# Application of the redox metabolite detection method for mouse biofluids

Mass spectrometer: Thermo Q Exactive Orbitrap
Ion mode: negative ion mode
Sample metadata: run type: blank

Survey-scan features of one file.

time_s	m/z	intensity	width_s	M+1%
682	211.145	1.2e4	13	-
685	182.010	2.5e4	139	-
685	126.020	2.0e4	15	-
685	235.904	1.9e4	16	-
685	166.066	1.8e4	81	-
685	200.986	1.7e4	13	-
685	275.935	1.5e4	11	-
685	173.046	1.4e4	46	-
685	294.912	1.3e4	8	-
685	151.051	1.2e4	11	-
685	109.030	1.1e4	9	-
687	166.015	1.8e4	37	-
687	464.991	1.7e4	33	-
687	207.103	1.5e4	20	-
687	191.020	1.5e4	9	-
687	201.077	1.5e4	20	-
687	164.939	1.5e4	9	-
687	270.252	1.3e4	11	-
687	138.056	1.3e4	15	-
687	89.043	1.2e4	9	-
689	376.861	2.3e4	6	-
689	191.108	1.6e4	15	-
689	410.825	1.6e4	26	-
689	78.967	1.3e4	11	-
689	466.988	1.2e4	15	-
691	163.077	2.4e4	53	-
691	152.044	2.0e4	94	-
691	156.952	2.0e4	48	-
691	123.009	1.7e4	44	-
691	227.129	1.6e4	15	-
691	192.103	1.6e4	18	-
691	197.082	1.5e4	22	-
691	239.129	1.2e4	17	-
691	238.949	1.2e4	18	-
693	206.163	1.6e4	28	-
693	127.004	1.5e4	9	-
693	240.059	1.5e4	7	-
693	130.087	1.4e4	26	-
693	167.071	1.3e4	11	-
693	97.030	1.2e4	9	-
696	234.933	2.0e4	14	-
696	182.956	1.5e4	42	-
696	233.924	1.4e4	15	-
696	108.022	1.3e4	9	-
698	94.978	2.0e4	20	-
698	165.997	1.8e4	11	-
698	80.012	1.3e4	28	-
698	105.936	1.3e4	35	-
698	248.927	1.3e4	11	-
700	362.855	2.6e4	6	-
700	366.941	1.5e4	6	-
700	125.024	1.5e4	13	-
700	128.997	1.5e4	15	-
700	111.028	1.2e4	9	-
700	253.144	1.2e4	10	-
702	197.155	1.9e4	20	-
702	194.952	1.4e4	9	-
702	221.155	1.2e4	11	-
702	213.113	1.2e4	18	-
702	94.030	1.2e4	22	-
704	319.899	1.8e4	21	-
704	269.212	1.7e4	13	-
704	121.066	1.6e4	24	-
704	255.901	1.3e4	4	-
704	200.986	1.2e4	15	-
704	167.108	1.2e4	9	-
707	126.020	1.6e4	15	-
707	241.057	1.5e4	33	-
707	313.079	1.3e4	9	-
709	258.882	2.6e4	13	-
709	126.092	2.1e4	31	-
709	191.020	2.0e4	26	-
709	83.014	2.0e4	68	-
709	137.967	1.8e4	24	-
709	77.970	1.6e4	39	-
709	247.931	1.4e4	9	-
709	197.082	1.3e4	11	-
709	84.991	1.2e4	11	-
709	120.046	1.1e4	22	-
711	192.910	2.5e4	20	-
711	182.964	2.1e4	15	-
711	239.202	2.1e4	7	-
711	282.911	1.7e4	6	-
711	163.040	1.7e4	53	-
711	98.956	1.5e4	11	-
711	152.971	1.2e4	18	-
711	254.926	1.2e4	10	-
711	225.025	1.2e4	15	-
713	236.912	2.6e4	21	-
713	134.047	2.3e4	9	-
713	173.118	2.3e4	46	-
713	292.891	1.6e4	13	-
713	260.873	1.3e4	10	-
713	257.239	1.3e4	7	-
713	108.046	1.2e4	20	-
715	152.918	2.2e4	22	-
715	330.871	1.9e4	17	-
715	166.044	1.8e4	31	-
715	176.933	1.8e4	15	-
715	242.904	1.6e4	11	-
715	380.863	1.4e4	18	-
715	370.864	1.3e4	13	-
715	165.056	1.3e4	9	-
715	297.244	1.3e4	5	-
715	364.847	1.2e4	13	-
715	324.854	1.2e4	7	-
717	240.059	1.4e4	10	-
717	206.937	1.2e4	13	-
717	197.118	1.2e4	24	-
720	165.997	1.7e4	22	-
720	233.924	1.2e4	14	-
722	134.047	2.1e4	9	-
724	248.927	2.1e4	9	-
724	255.901	2.1e4	3	-
724	121.041	1.9e4	22	-
724	97.030	1.7e4	13	-
724	166.015	1.5e4	20	-
724	362.867	1.4e4	8	-
724	121.066	1.2e4	11	-
726	257.925	2.8e4	7	-
726	89.043	1.9e4	24	-
726	123.009	1.8e4	28	-
726	180.067	1.6e4	13	-
726	197.155	1.6e4	18	-
726	182.956	1.5e4	39	-
728	123.056	2.5e4	44	-
728	173.046	2.3e4	15	-
728	179.989	2.2e4	107	-
728	181.087	1.6e4	9	-
728	125.024	1.6e4	28	-
728	426.860	1.5e4	24	-
728	172.106	1.3e4	11	-
728	75.045	1.2e4	28	-
728	392.864	1.1e4	26	-
731	150.938	2.1e4	37	-
731	123.902	1.6e4	9	-
731	145.014	1.6e4	13	-
731	126.020	1.6e4	42	-
731	239.129	1.1e4	20	-
733	96.009	1.9e4	55	-
733	420.856	1.3e4	19	-
733	440.861	1.2e4	10	-
733	250.152	1.1e4	13	-
735	235.905	2.1e4	9	-
735	223.077	1.9e4	15	-
735	212.075	1.7e4	26	-
735	373.063	1.3e4	9	-
735	74.025	1.3e4	11	-
737	134.047	2.6e4	48	-
737	223.134	2.3e4	11	-
737	191.129	1.7e4	18	-
737	221.118	1.5e4	9	-
737	164.035	1.2e4	13	-
739	233.191	2.5e4	17	-
739	144.976	2.5e4	61	-
739	207.139	2.3e4	37	-
739	130.051	1.9e4	18	-
739	248.927	1.6e4	9	-
739	94.030	1.5e4	11	-
739	353.201	1.5e4	13	-
739	159.973	1.3e4	11	-
739	89.061	1.3e4	11	-
742	212.002	1.9e4	26	-
742	221.155	1.4e4	8	-
742	80.012	1.3e4	11	-
744	255.901	2.5e4	9	-
744	127.004	2.0e4	42	-
744	112.999	2.0e4	57	-
744	297.917	1.8e4	19	-
744	108.046	1.3e4	24	-
744	291.160	1.2e4	10	-
746	159.103	2.7e4	46	-
746	414.846	2.4e4	10	-
746	294.135	2.3e4	8	-
746	134.961	2.1e4	35	-
746	108.022	1.7e4	20	-
746	224.028	1.6e4	8	-
746	362.866	1.5e4	15	-
746	181.959	1.5e4	26	-
746	137.967	1.4e4	15	-
746	310.902	1.3e4	8	-
746	90.028	1.2e4	9	-
748	168.013	2.7e4	33	-
748	286.922	2.4e4	16	-
748	172.917	2.2e4	99	-
748	123.045	2.1e4	61	-
748	292.891	1.9e4	9	-
748	186.115	1.8e4	11	-
748	239.140	1.7e4	18	-
748	238.949	1.6e4	5	-
748	136.017	1.6e4	13	-
748	96.988	1.5e4	13	-
748	197.082	1.2e4	9	-
750	213.150	1.7e4	57	-
750	156.952	1.6e4	24	-
750	276.902	1.6e4	11	-
750	166.044	1.5e4	31	-
750	191.108	1.4e4	9	-
750	116.072	1.2e4	13	-
750	225.150	1.2e4	12	-
750	151.051	1.2e4	15	-
753	214.934	1.4e4	24	-
753	257.240	1.2e4	14	-
753	420.856	1.2e4	15	-
753	247.931	1.2e4	12	-
754	426.860	1.3e4	16	-
755	240.059	1.9e4	15	-
755	163.040	1.8e4	37	-
755	130.087	1.7e4	9	-
757	113.097	1.4e4	13	-
757	368.872	1.2e4	9	-
759	155.947	1.8e4	59	-
759	125.024	1.7e4	22	-
759	211.145	1.5e4	22	-
759	166.015	1.4e4	22	-
759	254.926	1.4e4	22	-
759	83.050	1.3e4	9	-
759	412.849	1.2e4	13	-
759	466.988	1.2e4	5	-
759	236.106	1.2e4	20	-
761	116.035	2.8e4	11	-
761	201.113	2.4e4	15	-
761	94.038	1.8e4	59	-
761	145.014	1.7e4	20	-
761	183.139	1.6e4	9	-
761	392.864	1.6e4	11	-
761	206.163	1.5e4	15	-
761	304.861	1.3e4	9	-
761	112.004	1.2e4	9	-
761	197.097	1.2e4	9	-
763	238.870	2.4e4	23	-
763	152.044	1.6e4	15	-
763	169.135	1.4e4	20	-
763	151.051	1.4e4	9	-
766	249.171	2.2e4	10	-
766	191.020	1.9e4	11	-
766	136.017	1.7e4	9	-
766	255.901	1.6e4	17	-
766	125.036	1.4e4	13	-
766	247.912	1.3e4	25	-
766	127.015	1.2e4	13	-
766	186.115	1.1e4	11	-
768	234.872	2.0e4	14	-
768	135.082	1.6e4	22	-
768	398.874	1.4e4	24	-
770	410.837	1.2e4	13	-
770	280.237	1.2e4	18	-
772	179.056	2.6e4	26	-
772	197.958	2.3e4	44	-
772	169.098	2.2e4	94	-
772	237.871	2.1e4	6	-
772	108.022	1.6e4	11	-
772	330.872	1.6e4	6	-
772	97.030	1.5e4	13	-
772	108.046	1.5e4	15	-
772	191.129	1.5e4	15	-
772	201.077	1.5e4	13	-
772	234.922	1.3e4	20	-
774	221.182	2.7e4	16	-
774	94.984	1.4e4	13	-
774	315.058	1.3e4	10	-
774	233.924	1.2e4	22	-
777	150.938	2.3e4	59	-
777	168.949	2.3e4	48	-
777	181.959	1.8e4	26	-
777	227.129	1.6e4	26	-
777	89.043	1.4e4	26	-
777	304.860	1.1e4	13	-
779	158.976	2.5e4	103	-
779	224.028	2.3e4	8	-
779	282.911	2.0e4	7	-
779	153.031	1.7e4	11	-
779	426.861	1.7e4	11	-
779	207.103	1.3e4	13	-
779	380.864	1.3e4	13	-
779	407.903	1.3e4	35	-
781	207.139	1.9e4	15	-
781	313.931	1.8e4	14	-
781	83.014	1.7e4	26	-
781	94.030	1.6e4	11	-
781	322.863	1.5e4	10	-
781	75.045	1.5e4	20	-
781	330.871	1.3e4	7	-
781	172.106	1.2e4	11	-
783	126.092	1.7e4	11	-
783	139.077	1.6e4	22	-
783	102.064	1.6e4	28	-
783	213.150	1.5e4	33	-
783	156.940	1.5e4	11	-
783	130.051	1.4e4	22	-
783	247.170	1.3e4	12	-
785	312.902	2.7e4	8	-
785	121.041	2.6e4	93	-
785	235.905	2.2e4	10	-
785	126.020	2.0e4	22	-
785	182.956	1.9e4	44	-
785	392.864	1.8e4	12	-
785	269.212	1.3e4	17	-
785	459.327	1.3e4	24	-
788	224.906	1.4e4	25	-
789	294.179	2.2e4	11	-
790	221.118	2.2e4	7	-
790	86.025	2.0e4	66	-
790	182.964	1.5e4	24	-
790	241.057	1.5e4	12	-
790	368.871	1.3e4	22	-
790	197.082	1.1e4	9	-
792	163.077	2.4e4	42	-
792	394.966	2.4e4	6	-
792	197.958	2.4e4	44	-
792	358.881	1.7e4	31	-
792	173.046	1.5e4	13	-
792	313.078	1.4e4	8	-
792	236.105	1.3e4	4	-
792	130.051	1.2e4	9	-
792	300.894	1.2e4	11	-
794	134.047	2.5e4	26	-
794	141.056	2.4e4	60	-
794	123.009	2.1e4	121	-
794	135.945	1.8e4	83	-
794	136.017	1.6e4	28	-
794	128.997	1.5e4	9	-
794	238.948	1.1e4	14	-
796	201.077	1.8e4	22	-
796	225.186	1.7e4	13	-
796	416.842	1.6e4	42	-
796	120.045	1.6e4	9	-
796	253.144	1.4e4	13	-
796	410.837	1.3e4	11	-
796	142.051	1.3e4	13	-
799	191.129	2.1e4	13	-
799	212.075	1.9e4	79	-
799	219.940	1.6e4	11	-
799	181.087	1.4e4	18	-
799	158.935	1.4e4	9	-
799	394.863	1.1e4	9	-
799	460.846	1.1e4	14	-
801	139.077	1.8e4	35	-
801	223.076	1.8e4	4	-
801	221.082	1.4e4	7	-
801	125.036	1.3e4	9	-
801	118.009	1.3e4	15	-
801	250.152	1.2e4	20	-
803	197.155	2.4e4	31	-
803	235.904	2.1e4	14	-
803	183.139	1.9e4	44	-
803	247.170	1.8e4	9	-
803	214.934	1.7e4	20	-
803	224.028	1.6e4	8	-
803	152.044	1.6e4	15	-
803	164.939	1.5e4	18	-
803	113.036	1.5e4	26	-
803	126.020	1.5e4	9	-
803	191.020	1.5e4	18	-
803	247.931	1.3e4	11	-
805	414.846	2.6e4	9	-
805	179.056	2.1e4	55	-
805	94.030	2.0e4	35	-
805	152.989	1.9e4	9	-
805	254.926	1.3e4	25	-
805	291.895	1.1e4	8	-
807	240.059	2.0e4	11	-
807	192.103	1.8e4	26	-
807	130.096	1.7e4	66	-
807	126.092	1.6e4	24	-
807	180.067	1.5e4	15	-
807	139.040	1.5e4	15	-
807	225.025	1.3e4	10	-
807	251.947	1.2e4	13	-
807	412.849	1.2e4	21	-
807	270.252	1.2e4	29	-
809	223.077	2.1e4	17	-
809	114.020	2.0e4	37	-
809	130.051	1.9e4	13	-
809	247.912	1.8e4	24	-
809	125.024	1.6e4	31	-
809	309.174	1.6e4	4	-
809	248.927	1.3e4	10	-
809	176.942	1.3e4	15	-
809	113.097	1.3e4	9	-
809	225.150	1.2e4	28	-
812	83.014	2.5e4	22	-
812	173.118	1.9e4	42	-
812	127.004	1.8e4	35	-
812	234.933	1.4e4	12	-
812	250.152	1.2e4	38	-
814	219.940	1.9e4	9	-
814	113.036	1.8e4	22	-
814	276.901	1.6e4	9	-
814	436.828	1.6e4	8	-
814	109.029	1.6e4	24	-
814	368.871	1.4e4	7	-
816	277.145	2.2e4	9	-
816	86.025	2.2e4	11	-
816	125.097	2.0e4	44	-
816	155.947	1.7e4	28	-
816	431.030	1.7e4	5	-
816	297.917	1.5e4	7	-
816	173.046	1.5e4	18	-
816	172.106	1.2e4	9	-
